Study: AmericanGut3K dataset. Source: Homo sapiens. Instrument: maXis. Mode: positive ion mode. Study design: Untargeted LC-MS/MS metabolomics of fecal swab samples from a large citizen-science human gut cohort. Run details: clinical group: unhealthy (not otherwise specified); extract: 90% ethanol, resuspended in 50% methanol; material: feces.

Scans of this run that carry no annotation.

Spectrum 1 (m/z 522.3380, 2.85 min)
(89.0595, 43) (133.0856, 41) (134.0895, 3) (177.1127, 21) (221.1376, 9) (503.3062, 100) (504.3096, 23) (505.3119, 6) (520.3322, 83) (522.3374, 4)

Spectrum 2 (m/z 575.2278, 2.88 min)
(221.1394, 3) (471.1807, 4) (473.1912, 4) (517.2220, 36) (518.2254, 7) (519.2250, 4) (556.2369, 3) (572.2111, 4) (573.2052, 6) (575.2299, 100)

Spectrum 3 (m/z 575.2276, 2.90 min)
(103.0413, 10) (231.0792, 4) (421.0914, 5) (517.2209, 39) (518.2309, 4) (555.2245, 4) (571.3226, 8) (572.3263, 55) (573.3234, 8) (575.2300, 100)

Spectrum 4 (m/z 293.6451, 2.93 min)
(163.0285, 34) (189.0432, 44) (196.0853, 37) (207.0536, 56) (227.1047, 30) (233.0717, 48) (249.1193, 43) (251.0785, 97) (271.1302, 100) (277.0945, 59)

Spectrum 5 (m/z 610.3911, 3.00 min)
(89.0596, 26) (133.0856, 25) (177.1119, 14) (221.1367, 2) (265.1636, 2) (591.3593, 46) (592.3642, 11) (593.3633, 3) (608.3857, 100) (610.3907, 6)

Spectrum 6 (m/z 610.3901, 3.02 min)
(89.0596, 21) (131.0682, 2) (133.0858, 27) (177.1131, 10) (221.1370, 3) (591.3594, 44) (592.3624, 12) (593.3646, 3) (608.3856, 100) (610.3906, 6)

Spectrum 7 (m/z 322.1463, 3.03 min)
(99.0830, 9) (171.1366, 9) (182.0646, 8) (188.1020, 8) (196.0909, 15) (204.0688, 14) (205.0933, 9) (293.0702, 10) (320.1698, 10) (322.1462, 100)

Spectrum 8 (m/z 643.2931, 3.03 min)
(156.0873, 2) (394.0790, 2) (525.2832, 6) (526.2891, 3) (549.6131, 3) (583.2953, 21) (584.2844, 5) (602.0182, 2) (641.2984, 100) (643.3011, 26)

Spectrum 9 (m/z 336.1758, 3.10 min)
(89.0580, 45) (103.0368, 36) (133.0857, 71) (144.0743, 32) (166.0914, 48) (177.1112, 21) (207.0516, 36) (218.1023, 34) (315.1551, 100) (329.1880, 36)

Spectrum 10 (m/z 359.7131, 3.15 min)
(89.0591, 100) (133.0853, 39) (144.0766, 35) (166.0896, 28) (177.1127, 14) (188.1031, 27) (232.1315, 14) (337.1729, 14) (351.2026, 15) (351.7054, 17)

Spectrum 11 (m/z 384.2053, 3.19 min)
(89.0592, 10) (133.0845, 5) (144.0754, 4) (166.0900, 6) (188.1040, 3) (210.1184, 2) (373.2152, 4) (373.7153, 3) (381.6971, 5) (384.2048, 100)

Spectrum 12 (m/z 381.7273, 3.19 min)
(89.0597, 100) (133.0853, 79) (144.0771, 58) (166.0897, 57) (177.1121, 31) (188.1026, 36) (210.1160, 35) (362.7200, 15) (373.2130, 53) (373.7178, 19)

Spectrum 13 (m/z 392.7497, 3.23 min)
(89.0597, 98) (102.0675, 13) (133.0856, 100) (155.1018, 28) (166.0904, 32) (177.1124, 52) (188.1011, 25) (199.1236, 28) (221.1366, 36) (391.1986, 14)

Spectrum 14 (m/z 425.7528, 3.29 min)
(89.0596, 99) (133.0856, 100) (144.0769, 30) (166.0907, 33) (177.1114, 34) (188.1018, 40) (210.1151, 39) (254.1413, 29) (417.2400, 85) (417.7484, 34)

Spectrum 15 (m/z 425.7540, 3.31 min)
(89.0593, 93) (133.0853, 100) (144.0767, 42) (166.0896, 39) (177.1123, 42) (188.1028, 71) (210.1162, 45) (232.1309, 33) (417.2394, 84) (417.7458, 27)

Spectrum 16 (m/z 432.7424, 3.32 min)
(89.0594, 100) (103.0367, 55) (133.0851, 66) (173.0828, 33) (175.1022, 33) (188.1101, 38) (195.0941, 47) (210.1169, 66) (261.1404, 68) (424.2361, 60)

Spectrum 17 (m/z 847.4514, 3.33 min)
(177.1146, 12) (317.1129, 13) (354.8979, 9) (422.1891, 11) (728.6517, 9) (789.4351, 13) (843.4818, 17) (844.4064, 9) (844.5013, 8) (847.4537, 100)

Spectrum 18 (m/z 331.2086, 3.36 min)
(133.0637, 2) (164.8346, 2) (223.1268, 2) (227.2064, 2) (245.0260, 2) (247.0808, 2) (248.9663, 3) (329.1540, 3) (329.1927, 12) (331.2099, 100)

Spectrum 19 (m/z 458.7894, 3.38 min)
(89.0594, 100) (133.0856, 77) (144.0777, 14) (166.0901, 23) (177.1120, 44) (199.1259, 13) (221.1361, 27) (265.1661, 13) (450.2762, 15) (457.2356, 31)

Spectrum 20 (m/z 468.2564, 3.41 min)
(89.0596, 100) (103.0402, 26) (133.0848, 62) (144.0773, 26) (166.0896, 30) (177.1133, 71) (188.1058, 37) (210.1125, 24) (221.1387, 28) (461.2647, 34)

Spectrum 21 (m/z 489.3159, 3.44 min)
(89.0595, 100) (133.0840, 79) (166.0894, 34) (177.1119, 66) (188.1016, 31) (221.1401, 25) (254.1473, 25) (483.7718, 20) (486.2455, 47) (486.7421, 23)

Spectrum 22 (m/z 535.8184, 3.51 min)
(89.0575, 45) (133.0862, 94) (166.0912, 26) (177.1123, 46) (188.1031, 34) (210.1172, 39) (221.1370, 28) (527.3069, 100) (527.8079, 72) (535.8178, 69)

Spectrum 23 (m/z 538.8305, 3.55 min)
(89.0592, 100) (102.0683, 19) (133.0855, 93) (155.0981, 27) (168.1119, 12) (177.1131, 74) (199.1261, 24) (221.1382, 56) (243.1523, 29) (265.1611, 12)

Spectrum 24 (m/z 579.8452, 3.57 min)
(89.0591, 44) (133.0857, 80) (144.0773, 14) (177.1137, 28) (232.1303, 18) (568.8559, 25) (571.3331, 66) (571.8347, 30) (577.3641, 15) (579.8425, 100)

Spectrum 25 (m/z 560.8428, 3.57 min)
(80.0546, 16) (89.0595, 77) (124.0806, 10) (133.0850, 100) (155.0985, 12) (177.1115, 77) (199.1243, 30) (221.1406, 22) (243.1516, 17) (265.1652, 12)

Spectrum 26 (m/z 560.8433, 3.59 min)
(89.0602, 84) (102.0680, 16) (117.0945, 17) (124.0815, 16) (133.0852, 100) (146.0920, 17) (155.0975, 20) (177.1122, 41) (199.1241, 24) (221.1394, 37)

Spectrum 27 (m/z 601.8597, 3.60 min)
(89.0600, 34) (133.0850, 33) (177.1114, 28) (232.1259, 14) (590.8649, 15) (593.3455, 56) (593.8466, 22) (594.3510, 14) (599.3757, 14) (601.8582, 100)

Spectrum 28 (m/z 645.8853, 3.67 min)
(89.0584, 49) (133.0847, 32) (177.1110, 31) (221.1364, 23) (634.8954, 20) (637.3770, 40) (637.8721, 17) (643.4077, 24) (643.9166, 22) (645.8808, 100)

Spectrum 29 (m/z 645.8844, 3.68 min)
(89.0593, 26) (133.0858, 19) (144.0763, 16) (177.1133, 31) (634.8929, 23) (635.4007, 14) (637.3840, 26) (637.8668, 26) (643.4014, 20) (645.8831, 100)

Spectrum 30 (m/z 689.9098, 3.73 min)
(89.0593, 32) (133.0845, 44) (144.0767, 20) (678.9150, 15) (679.4285, 15) (679.9367, 19) (681.4024, 31) (687.4339, 64) (687.9418, 29) (689.9075, 100)
